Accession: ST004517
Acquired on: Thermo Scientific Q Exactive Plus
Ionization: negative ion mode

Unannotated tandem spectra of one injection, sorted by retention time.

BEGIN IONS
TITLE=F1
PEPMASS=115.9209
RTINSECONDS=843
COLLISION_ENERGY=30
52.1424 839
56.0025 776
59.1847 999
78.6685 786
END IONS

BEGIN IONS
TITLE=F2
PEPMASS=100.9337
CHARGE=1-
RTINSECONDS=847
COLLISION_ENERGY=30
51.7565 999
59.2126 775
68.7725 880
69.0170 911
83.3054 865
92.6292 843
END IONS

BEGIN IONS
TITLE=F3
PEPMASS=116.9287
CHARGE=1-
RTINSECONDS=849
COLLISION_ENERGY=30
52.4526 803
63.4727 884
68.4784 862
74.1695 999
88.0820 922
END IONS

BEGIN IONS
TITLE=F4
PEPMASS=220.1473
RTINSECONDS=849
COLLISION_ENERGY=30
84.9910 46
112.9862 7
153.0848 7
205.1237 82
220.1473 999
END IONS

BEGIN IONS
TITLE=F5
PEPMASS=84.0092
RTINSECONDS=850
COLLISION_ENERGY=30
55.5517 665
57.0015 626
64.1627 531
66.4856 610
70.5036 775
84.0092 999
END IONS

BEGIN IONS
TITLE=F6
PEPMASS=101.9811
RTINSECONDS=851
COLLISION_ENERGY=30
53.1897 825
53.2979 999
55.1924 862
57.1238 953
87.7974 949
97.4368 965
END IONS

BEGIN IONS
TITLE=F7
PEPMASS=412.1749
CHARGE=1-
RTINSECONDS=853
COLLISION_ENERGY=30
101.0607 127
121.0297 208
305.1756 267
327.2927 94
328.2963 81
345.1687 841
346.1750 64
347.3280 50
389.1586 999
390.1623 64
END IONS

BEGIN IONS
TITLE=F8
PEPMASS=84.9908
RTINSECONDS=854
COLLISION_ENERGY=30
70.4667 999
82.3467 911
END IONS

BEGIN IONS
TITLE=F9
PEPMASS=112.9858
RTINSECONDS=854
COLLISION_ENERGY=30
59.3629 784
59.6626 794
62.0468 999
END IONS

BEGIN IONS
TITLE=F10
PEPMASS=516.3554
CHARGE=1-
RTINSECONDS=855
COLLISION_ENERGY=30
84.0092 999
95.9067 135
183.9967 122
382.1021 148
END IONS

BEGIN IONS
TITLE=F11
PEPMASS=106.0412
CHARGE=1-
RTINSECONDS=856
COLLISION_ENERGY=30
68.1619 427
68.1659 999
74.4755 231
92.6004 245
96.7102 230
97.4377 640
97.4436 412
END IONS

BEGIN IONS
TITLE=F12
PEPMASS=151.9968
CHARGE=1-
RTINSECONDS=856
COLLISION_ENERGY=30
55.4832 433
70.2831 389
73.1020 422
84.9909 999
END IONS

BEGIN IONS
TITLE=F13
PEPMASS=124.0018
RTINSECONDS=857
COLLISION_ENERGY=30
62.5993 124
67.9446 999
97.4393 586
END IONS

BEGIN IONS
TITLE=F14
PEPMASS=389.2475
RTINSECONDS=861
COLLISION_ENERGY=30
318.9854 157
330.9317 131
359.2962 999
END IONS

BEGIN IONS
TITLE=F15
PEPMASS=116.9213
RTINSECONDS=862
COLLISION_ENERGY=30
61.3432 265
68.7130 999
71.9151 280
97.4410 449
END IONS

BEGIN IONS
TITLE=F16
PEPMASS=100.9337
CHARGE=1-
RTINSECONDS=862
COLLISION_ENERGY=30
67.8213 660
67.8254 999
89.0329 203
92.5419 194
97.0860 205
97.4387 832
END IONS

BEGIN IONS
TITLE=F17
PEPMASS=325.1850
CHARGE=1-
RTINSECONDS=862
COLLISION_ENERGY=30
64.7427 14
68.3732 52
70.4179 14
81.3019 13
97.4415 32
163.3789 13
183.0125 76
193.1218 15
269.5361 14
325.1849 999
END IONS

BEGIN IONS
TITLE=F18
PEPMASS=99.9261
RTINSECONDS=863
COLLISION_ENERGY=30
68.4148 50
80.9939 10
97.4411 25
99.9259 999
END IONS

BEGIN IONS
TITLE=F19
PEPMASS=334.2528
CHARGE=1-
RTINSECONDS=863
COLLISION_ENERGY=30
50.6230 93
67.7958 999
70.6191 114
97.4416 451
107.2400 111
134.2413 127
218.7482 109
END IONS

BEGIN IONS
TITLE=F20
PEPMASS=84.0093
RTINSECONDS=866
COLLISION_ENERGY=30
82.5006 335
84.0092 999
END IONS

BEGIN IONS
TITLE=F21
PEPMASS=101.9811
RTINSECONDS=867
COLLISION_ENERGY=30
57.4086 785
58.5338 790
61.6019 909
63.6027 766
64.9021 801
79.4068 847
85.9636 923
96.1614 999
END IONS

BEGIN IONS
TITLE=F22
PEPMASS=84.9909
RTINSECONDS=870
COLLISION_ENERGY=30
67.1230 880
70.4678 999
END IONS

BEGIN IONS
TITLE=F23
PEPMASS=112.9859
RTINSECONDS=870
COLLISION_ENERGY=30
54.7107 875
55.5490 999
57.4764 791
60.0683 850
61.2189 879
84.0343 783
94.9525 836
END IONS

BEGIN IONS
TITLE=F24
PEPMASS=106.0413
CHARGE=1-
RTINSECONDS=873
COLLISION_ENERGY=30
55.0411 937
74.9136 999
85.3144 918
89.4526 851
92.6531 899
END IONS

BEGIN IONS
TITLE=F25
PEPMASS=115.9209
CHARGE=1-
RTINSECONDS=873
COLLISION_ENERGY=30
52.1598 855
52.5664 774
55.1687 827
71.3401 999
72.7435 951
87.6404 781
112.6334 842
END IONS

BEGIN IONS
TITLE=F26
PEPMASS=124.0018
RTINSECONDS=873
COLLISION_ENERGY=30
55.6079 746
58.5838 747
67.9039 865
97.4387 999
117.4335 968
END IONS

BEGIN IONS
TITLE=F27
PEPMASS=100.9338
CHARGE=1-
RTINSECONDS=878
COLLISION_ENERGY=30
64.9177 999
87.7502 908
END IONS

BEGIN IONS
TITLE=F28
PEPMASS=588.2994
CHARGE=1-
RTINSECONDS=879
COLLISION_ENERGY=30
52.9604 71
96.9604 403
118.9424 94
255.1519 94
479.2870 381
481.3007 513
503.2822 999
504.2878 122
547.2732 375
END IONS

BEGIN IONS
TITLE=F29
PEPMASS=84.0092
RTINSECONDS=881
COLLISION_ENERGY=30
52.2879 235
84.0092 999
END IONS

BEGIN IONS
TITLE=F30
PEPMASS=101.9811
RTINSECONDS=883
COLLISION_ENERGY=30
51.2998 906
63.9338 816
75.5423 795
79.7200 868
86.8544 999
97.4367 846
END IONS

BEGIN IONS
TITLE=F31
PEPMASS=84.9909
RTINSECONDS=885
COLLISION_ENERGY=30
66.0795 752
67.0261 828
70.4687 999
END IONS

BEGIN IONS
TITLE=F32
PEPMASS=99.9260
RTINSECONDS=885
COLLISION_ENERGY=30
81.2469 10
99.9260 999
END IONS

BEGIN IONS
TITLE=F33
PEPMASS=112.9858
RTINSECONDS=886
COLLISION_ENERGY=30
62.0269 883
83.6996 888
84.6261 999
END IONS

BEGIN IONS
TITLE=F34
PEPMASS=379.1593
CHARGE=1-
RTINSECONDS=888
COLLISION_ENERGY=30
99.9260 729
100.9256 26
100.9337 71
115.9209 377
116.9287 888
117.9286 19
311.1671 21
317.1586 21
375.1282 30
379.1588 999
END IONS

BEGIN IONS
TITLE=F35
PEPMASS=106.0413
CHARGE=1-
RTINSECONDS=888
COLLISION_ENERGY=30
63.9523 879
65.0805 867
67.8948 831
67.9981 999
91.1075 857
101.9719 915
103.0396 971
END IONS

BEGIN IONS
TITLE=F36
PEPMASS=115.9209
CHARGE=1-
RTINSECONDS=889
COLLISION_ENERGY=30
77.9317 985
85.9116 953
97.4387 999
99.3944 912
END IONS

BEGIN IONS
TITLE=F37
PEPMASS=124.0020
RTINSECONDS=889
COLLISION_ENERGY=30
55.2184 999
70.6365 883
121.7251 873
END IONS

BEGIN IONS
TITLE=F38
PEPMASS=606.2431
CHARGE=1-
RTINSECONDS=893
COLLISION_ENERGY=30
53.0302 24
61.9886 34
84.0093 999
172.8658 26
328.6766 23
361.1339 84
406.8302 25
503.2164 367
504.2163 55
532.3248 23
END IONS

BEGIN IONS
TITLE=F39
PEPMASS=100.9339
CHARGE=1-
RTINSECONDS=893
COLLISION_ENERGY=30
65.6652 896
68.4931 999
94.3603 972
END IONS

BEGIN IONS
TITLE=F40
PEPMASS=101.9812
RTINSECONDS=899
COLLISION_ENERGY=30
55.7749 812
58.3376 945
59.6509 882
74.5901 999
END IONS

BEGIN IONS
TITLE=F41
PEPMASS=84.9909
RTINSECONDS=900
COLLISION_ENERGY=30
56.6472 668
70.4654 856
70.4689 999
72.6347 756
74.6946 744
76.7829 726
78.7359 727
END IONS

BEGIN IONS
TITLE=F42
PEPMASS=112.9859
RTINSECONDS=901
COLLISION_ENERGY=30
61.1531 999
87.5976 879
89.2877 904
90.0690 877
91.4019 830
END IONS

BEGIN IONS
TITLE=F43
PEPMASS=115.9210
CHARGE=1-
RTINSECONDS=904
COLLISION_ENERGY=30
61.6090 999
83.6070 903
87.7483 951
END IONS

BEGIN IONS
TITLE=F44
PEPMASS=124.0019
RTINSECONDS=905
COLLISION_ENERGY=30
52.6844 817
57.8710 810
61.4719 999
93.3440 857
END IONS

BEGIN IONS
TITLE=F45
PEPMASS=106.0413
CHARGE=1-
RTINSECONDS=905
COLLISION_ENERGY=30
56.4825 701
61.8018 636
63.4868 616
63.9138 681
70.6365 999
END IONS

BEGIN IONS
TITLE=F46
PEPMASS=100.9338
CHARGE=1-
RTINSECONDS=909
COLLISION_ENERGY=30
66.0487 999
69.8296 892
73.0095 842
90.7015 997
END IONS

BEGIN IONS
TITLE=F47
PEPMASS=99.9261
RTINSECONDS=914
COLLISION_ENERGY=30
70.6347 12
72.9934 7
85.9018 6
99.9260 999
END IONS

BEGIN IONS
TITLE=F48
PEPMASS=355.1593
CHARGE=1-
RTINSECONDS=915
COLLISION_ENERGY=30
84.9387 24
99.9259 486
100.9336 67
115.9207 228
116.9287 902
117.9288 41
225.2237 29
311.1689 25
343.1573 33
355.1591 999
END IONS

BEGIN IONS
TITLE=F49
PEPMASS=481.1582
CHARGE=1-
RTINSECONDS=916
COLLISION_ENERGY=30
64.9399 117
67.9729 870
96.9602 999
141.1846 140
342.4088 126
435.1529 315
END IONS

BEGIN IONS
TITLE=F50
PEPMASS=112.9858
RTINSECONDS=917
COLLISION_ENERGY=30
50.3423 937
52.1600 999
52.9117 859
55.9988 880
91.5944 842
100.9989 865
109.4789 863
END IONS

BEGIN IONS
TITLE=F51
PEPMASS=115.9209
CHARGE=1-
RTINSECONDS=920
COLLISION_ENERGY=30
93.3180 964
97.6778 999
END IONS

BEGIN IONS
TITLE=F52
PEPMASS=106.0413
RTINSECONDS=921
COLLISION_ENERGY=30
54.6948 759
61.1392 791
70.6360 999
72.5610 943
101.6552 852
END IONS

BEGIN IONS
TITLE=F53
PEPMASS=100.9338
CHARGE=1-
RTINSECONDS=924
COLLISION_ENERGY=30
80.4754 999
80.6928 829
87.0843 959
END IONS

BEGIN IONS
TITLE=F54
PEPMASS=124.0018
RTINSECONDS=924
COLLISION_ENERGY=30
53.5837 642
56.0021 649
64.0856 651
68.6213 603
69.8584 786
71.3355 736
97.4395 999
104.3235 660
120.2419 762
END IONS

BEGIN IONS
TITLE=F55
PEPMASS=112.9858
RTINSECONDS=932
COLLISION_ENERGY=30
51.5963 928
52.4743 802
61.3101 803
61.6026 831
62.4194 975
70.2411 761
72.3724 999
75.5522 912
84.6663 812
93.3189 898
END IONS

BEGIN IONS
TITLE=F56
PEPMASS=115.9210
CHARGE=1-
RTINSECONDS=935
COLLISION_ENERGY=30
82.2837 957
83.7004 999
97.7522 889
98.7537 980
END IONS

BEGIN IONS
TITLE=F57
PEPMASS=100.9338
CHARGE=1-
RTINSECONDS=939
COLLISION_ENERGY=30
77.2715 991
79.5771 999
END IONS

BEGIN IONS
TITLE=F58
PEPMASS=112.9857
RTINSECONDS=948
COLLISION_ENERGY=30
52.8989 871
97.4393 999
106.0581 837
END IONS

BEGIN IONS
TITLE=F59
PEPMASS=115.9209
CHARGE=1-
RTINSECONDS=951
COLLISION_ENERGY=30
55.0170 858
78.1654 952
91.0818 999
END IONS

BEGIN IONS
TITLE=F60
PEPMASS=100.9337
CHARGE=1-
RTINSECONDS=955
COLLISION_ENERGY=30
51.3499 874
67.7830 834
73.0884 967
83.2285 994
86.2844 839
86.6340 999
END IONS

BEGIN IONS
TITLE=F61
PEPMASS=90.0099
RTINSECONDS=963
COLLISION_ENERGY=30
52.2359 82
56.1984 94
59.9621 93
63.4904 87
90.0099 999
END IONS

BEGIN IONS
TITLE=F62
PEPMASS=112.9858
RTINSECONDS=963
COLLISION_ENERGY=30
79.0464 939
84.3248 999
95.8002 855
103.6618 934
END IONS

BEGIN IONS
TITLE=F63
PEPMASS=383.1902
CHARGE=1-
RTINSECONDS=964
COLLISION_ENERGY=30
99.9258 288
100.9333 29
115.9208 176
116.9286 632
117.9285 17
337.3468 20
339.1982 17
353.1789 21
371.1911 29
383.1899 999
END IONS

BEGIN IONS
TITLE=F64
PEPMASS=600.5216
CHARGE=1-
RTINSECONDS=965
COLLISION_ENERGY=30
70.0180 179
84.0454 514
280.2665 151
296.2606 115
305.7266 91
328.2865 999
342.3025 196
508.9893 110
554.5184 716
555.5191 152
END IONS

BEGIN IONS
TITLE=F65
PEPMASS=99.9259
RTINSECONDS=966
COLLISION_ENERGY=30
67.8102 11
67.8132 23
67.8162 21
67.8191 13
72.9930 10
97.4381 16
97.4430 10
99.9259 999
END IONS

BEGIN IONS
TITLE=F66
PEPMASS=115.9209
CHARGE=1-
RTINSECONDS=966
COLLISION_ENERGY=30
54.6664 859
74.2873 999
END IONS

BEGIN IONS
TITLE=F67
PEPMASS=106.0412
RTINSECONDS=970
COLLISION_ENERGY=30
56.3853 491
68.1005 759
68.1035 999
97.4402 569
END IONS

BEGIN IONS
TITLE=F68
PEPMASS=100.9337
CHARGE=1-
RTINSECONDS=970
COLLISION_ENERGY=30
60.2246 820
65.9226 979
73.2327 999
83.0051 970
95.3603 810
END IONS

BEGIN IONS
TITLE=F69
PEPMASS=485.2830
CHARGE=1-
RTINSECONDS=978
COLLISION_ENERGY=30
53.9226 55
66.8821 17
67.9605 49
67.9646 93
102.8903 17
194.8491 18
224.8679 16
485.2834 999
END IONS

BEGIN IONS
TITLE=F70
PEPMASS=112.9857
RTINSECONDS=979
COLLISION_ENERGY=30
54.6987 806
56.9464 778
59.2512 839
65.1603 864
68.6681 771
80.8284 999
END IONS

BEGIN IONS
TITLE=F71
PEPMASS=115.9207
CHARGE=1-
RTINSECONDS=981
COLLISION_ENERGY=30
51.6652 808
57.0873 854
64.3346 888
69.5614 999
87.1443 983
94.5326 982
END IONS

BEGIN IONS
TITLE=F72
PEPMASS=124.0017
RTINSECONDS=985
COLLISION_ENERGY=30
58.7090 773
70.2383 841
75.4905 779
86.7333 999
END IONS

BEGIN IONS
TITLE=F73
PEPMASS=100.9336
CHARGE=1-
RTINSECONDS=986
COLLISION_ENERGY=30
55.0751 962
60.1344 917
65.9175 999
END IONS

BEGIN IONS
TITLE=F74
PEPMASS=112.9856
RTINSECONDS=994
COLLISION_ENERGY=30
60.2573 991
90.0338 999
91.9974 904
END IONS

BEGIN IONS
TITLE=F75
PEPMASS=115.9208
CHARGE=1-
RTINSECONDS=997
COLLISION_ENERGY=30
53.6100 500
60.4934 446
69.6358 999
72.7188 461
73.0230 503
83.9349 518
84.7613 575
97.4377 611
END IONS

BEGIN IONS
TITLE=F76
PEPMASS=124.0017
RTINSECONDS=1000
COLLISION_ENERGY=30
100.9328 747
106.2693 999
120.1691 780
END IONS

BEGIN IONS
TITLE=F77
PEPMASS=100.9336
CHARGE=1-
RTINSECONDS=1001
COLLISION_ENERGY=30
54.0593 811
85.1972 834
98.2340 999
END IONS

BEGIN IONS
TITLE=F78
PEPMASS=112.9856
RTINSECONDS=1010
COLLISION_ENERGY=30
52.2374 882
68.8770 897
82.5350 984
97.4421 999
END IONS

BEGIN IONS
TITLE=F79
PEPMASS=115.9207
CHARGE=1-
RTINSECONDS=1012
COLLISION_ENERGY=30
50.1565 770
51.8942 718
52.9677 796
55.5124 872
56.3890 896
58.3778 999
59.5443 757
61.2187 755
93.8796 874
END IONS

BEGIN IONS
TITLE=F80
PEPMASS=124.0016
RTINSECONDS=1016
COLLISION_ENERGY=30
62.2730 788
69.7925 962
71.3324 999
END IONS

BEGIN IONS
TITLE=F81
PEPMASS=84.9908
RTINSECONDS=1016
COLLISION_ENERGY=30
51.2016 799
62.1032 899
79.4753 999
END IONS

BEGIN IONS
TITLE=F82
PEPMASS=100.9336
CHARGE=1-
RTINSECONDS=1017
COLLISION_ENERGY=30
54.3022 929
61.2524 999
64.1929 857
67.8810 846
69.2318 886
70.7153 848
77.6687 849
END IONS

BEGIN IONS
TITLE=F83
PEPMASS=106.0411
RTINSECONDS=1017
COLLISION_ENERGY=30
52.3475 670
63.6789 697
77.9287 999
80.1945 611
83.1283 739
END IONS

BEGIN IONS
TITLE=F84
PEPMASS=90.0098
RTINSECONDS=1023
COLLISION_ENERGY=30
53.7859 741
54.4274 703
55.6143 787
70.2897 999
75.5456 669
75.7737 633
END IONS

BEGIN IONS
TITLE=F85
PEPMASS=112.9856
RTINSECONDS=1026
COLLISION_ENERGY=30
50.0300 999
71.4297 883
99.6949 963
END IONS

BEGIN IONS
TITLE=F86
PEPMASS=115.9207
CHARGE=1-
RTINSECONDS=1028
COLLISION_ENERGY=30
55.7948 800
67.4451 796
103.6311 797
107.9378 999
END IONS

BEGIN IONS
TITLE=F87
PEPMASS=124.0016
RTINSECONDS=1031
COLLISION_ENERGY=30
52.1633 172
53.4088 193
68.0040 999
90.7447 159
94.1355 154
95.2089 178
97.4379 534
97.4436 269
101.6038 163
102.9843 167
END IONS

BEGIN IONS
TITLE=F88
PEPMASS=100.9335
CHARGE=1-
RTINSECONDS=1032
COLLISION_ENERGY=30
50.0560 840
55.3455 739
56.6205 642
61.6678 663
69.6345 999
97.4421 859
END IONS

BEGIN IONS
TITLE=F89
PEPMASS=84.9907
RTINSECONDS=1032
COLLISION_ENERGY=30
50.0402 861
52.1626 901
54.0077 983
70.1608 959
70.2621 999
80.3180 898
END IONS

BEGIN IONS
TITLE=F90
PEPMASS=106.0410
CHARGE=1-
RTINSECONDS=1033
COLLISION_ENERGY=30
72.2689 999
72.7816 913
76.5881 810
82.9826 821
85.8271 826
101.3120 835
102.6511 831
END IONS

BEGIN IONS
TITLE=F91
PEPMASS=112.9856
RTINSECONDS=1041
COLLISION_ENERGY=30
51.6966 860
59.5098 972
63.1767 838
66.2955 849
68.8500 873
79.8044 844
80.6549 851
100.3289 853
105.2654 999
108.6278 913
END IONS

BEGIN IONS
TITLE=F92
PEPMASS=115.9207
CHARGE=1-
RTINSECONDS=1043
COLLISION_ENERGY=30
53.0477 769
54.9558 778
56.0425 999
57.0731 771
76.8780 841
77.0325 783
95.8559 856
102.8484 913
103.1155 853
112.9953 791
END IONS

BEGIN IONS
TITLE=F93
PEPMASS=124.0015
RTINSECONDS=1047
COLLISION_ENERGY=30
56.1322 918
59.5152 995
60.6798 896
62.2447 843
62.4771 890
71.0567 999
73.1999 938
75.1829 811
97.4385 942
118.3691 901
END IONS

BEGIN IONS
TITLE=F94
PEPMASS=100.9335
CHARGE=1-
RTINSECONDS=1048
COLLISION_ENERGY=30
50.3804 391
69.5272 999
88.0455 510
END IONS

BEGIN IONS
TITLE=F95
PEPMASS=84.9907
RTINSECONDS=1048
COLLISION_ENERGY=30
70.6277 999
END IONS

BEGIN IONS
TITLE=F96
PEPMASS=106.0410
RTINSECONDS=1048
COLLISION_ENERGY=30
61.2687 854
62.1567 865
64.1759 883
65.8699 999
73.3403 985
90.9708 900
END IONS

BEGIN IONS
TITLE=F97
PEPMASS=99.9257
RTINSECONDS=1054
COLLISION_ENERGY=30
54.2032 10
57.7934 11
70.0058 21
86.3103 10
99.9257 999
END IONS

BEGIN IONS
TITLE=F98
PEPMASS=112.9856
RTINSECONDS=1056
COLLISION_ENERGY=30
62.2214 713
62.8221 844
69.8939 999
74.7723 701
80.6837 797
82.7178 626
102.1604 704
END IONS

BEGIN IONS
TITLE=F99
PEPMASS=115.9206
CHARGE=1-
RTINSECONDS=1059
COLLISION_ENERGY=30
55.2378 999
62.2698 958
END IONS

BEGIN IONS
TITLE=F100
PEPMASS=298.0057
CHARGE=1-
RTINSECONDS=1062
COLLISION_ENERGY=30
56.9957 719
80.0117 134
124.0011 593
145.9836 999
163.9947 112
167.9919 100
189.9733 223
191.0069 194
196.8510 101
207.9841 105
END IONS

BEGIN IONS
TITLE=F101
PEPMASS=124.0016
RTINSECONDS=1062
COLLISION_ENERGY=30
57.7404 861
71.3291 999
74.8648 683
94.3499 711
102.5024 741
120.1006 765
END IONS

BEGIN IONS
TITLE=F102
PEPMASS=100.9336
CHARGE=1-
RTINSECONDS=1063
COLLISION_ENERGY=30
53.9598 802
55.1656 833
61.5143 907
65.1461 999
82.4650 782
90.2199 783
END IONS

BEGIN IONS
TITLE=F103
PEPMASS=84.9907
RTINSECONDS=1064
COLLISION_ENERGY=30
52.3732 920
59.3326 925
60.5810 999
63.3218 910
END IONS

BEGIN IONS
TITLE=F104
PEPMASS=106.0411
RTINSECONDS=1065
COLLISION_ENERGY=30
51.7962 859
58.9593 999
59.3619 961
69.1335 824
80.2171 911
END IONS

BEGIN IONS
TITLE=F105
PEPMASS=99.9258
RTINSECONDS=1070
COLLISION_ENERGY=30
53.0728 9
70.0030 11
91.0551 10
99.9257 999
END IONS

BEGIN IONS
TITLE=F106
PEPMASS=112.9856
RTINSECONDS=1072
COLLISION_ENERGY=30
54.9888 806
56.9371 873
57.9081 808
68.8803 955
70.9789 999
74.0305 951
84.8859 796
97.8863 797
100.0229 929
110.0113 929
END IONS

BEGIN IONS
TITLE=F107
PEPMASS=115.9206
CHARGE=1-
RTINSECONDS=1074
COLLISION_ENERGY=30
73.7312 999
80.9615 899
99.4252 930
END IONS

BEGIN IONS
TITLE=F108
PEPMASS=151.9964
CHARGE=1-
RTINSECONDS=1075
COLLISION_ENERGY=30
70.2744 582
81.4731 473
84.9904 999
123.6523 503
END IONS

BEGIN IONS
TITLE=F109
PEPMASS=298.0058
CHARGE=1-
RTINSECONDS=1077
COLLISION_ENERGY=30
56.9958 759
80.0117 217
100.9855 112
108.0703 88
124.0018 610
145.9837 999
167.9913 205
189.9739 212
191.0076 181
212.9890 233
END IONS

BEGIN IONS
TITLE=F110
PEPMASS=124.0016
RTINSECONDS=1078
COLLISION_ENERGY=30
55.5527 785
59.3537 855
63.2698 846
75.3271 800
83.7863 761
97.2769 999
97.5895 853
121.6621 893
END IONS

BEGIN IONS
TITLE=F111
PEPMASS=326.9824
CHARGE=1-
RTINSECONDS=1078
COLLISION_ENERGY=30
56.9958 999
80.0118 242
84.9907 288
118.0573 130
124.0016 898
167.9911 209
173.9787 901
191.0074 348
191.9900 373
241.9661 494
END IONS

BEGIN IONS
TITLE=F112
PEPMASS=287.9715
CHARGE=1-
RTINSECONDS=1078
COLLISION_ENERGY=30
84.9907 999
112.9858 59
124.9589 42
151.9967 107
152.9777 64
158.0962 33
177.1164 39
END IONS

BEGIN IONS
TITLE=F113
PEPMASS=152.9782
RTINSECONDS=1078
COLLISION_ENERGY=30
51.3365 607
55.0705 537
69.7996 999
71.7844 539
76.0915 504
93.4618 566
97.4376 667
131.3020 572
END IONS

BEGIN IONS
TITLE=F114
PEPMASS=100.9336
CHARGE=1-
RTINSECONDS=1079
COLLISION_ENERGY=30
58.7124 406
69.6307 999
75.7866 512
END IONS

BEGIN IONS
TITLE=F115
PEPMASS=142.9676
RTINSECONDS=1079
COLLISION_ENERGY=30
113.9263 649
114.9359 999
134.0981 298
142.9675 512
END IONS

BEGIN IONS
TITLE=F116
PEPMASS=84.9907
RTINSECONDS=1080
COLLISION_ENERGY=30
70.4588 999
END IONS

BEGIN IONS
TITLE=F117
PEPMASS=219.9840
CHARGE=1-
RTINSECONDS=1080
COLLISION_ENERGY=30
61.9489 60
68.9066 154
68.9101 132
84.9906 999
112.9855 272
146.9916 62
152.9784 114
END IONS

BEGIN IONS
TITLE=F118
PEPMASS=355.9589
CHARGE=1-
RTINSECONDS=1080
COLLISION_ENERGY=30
84.9907 999
112.9853 158
151.9967 165
152.9779 227
219.9840 51
220.9653 154
END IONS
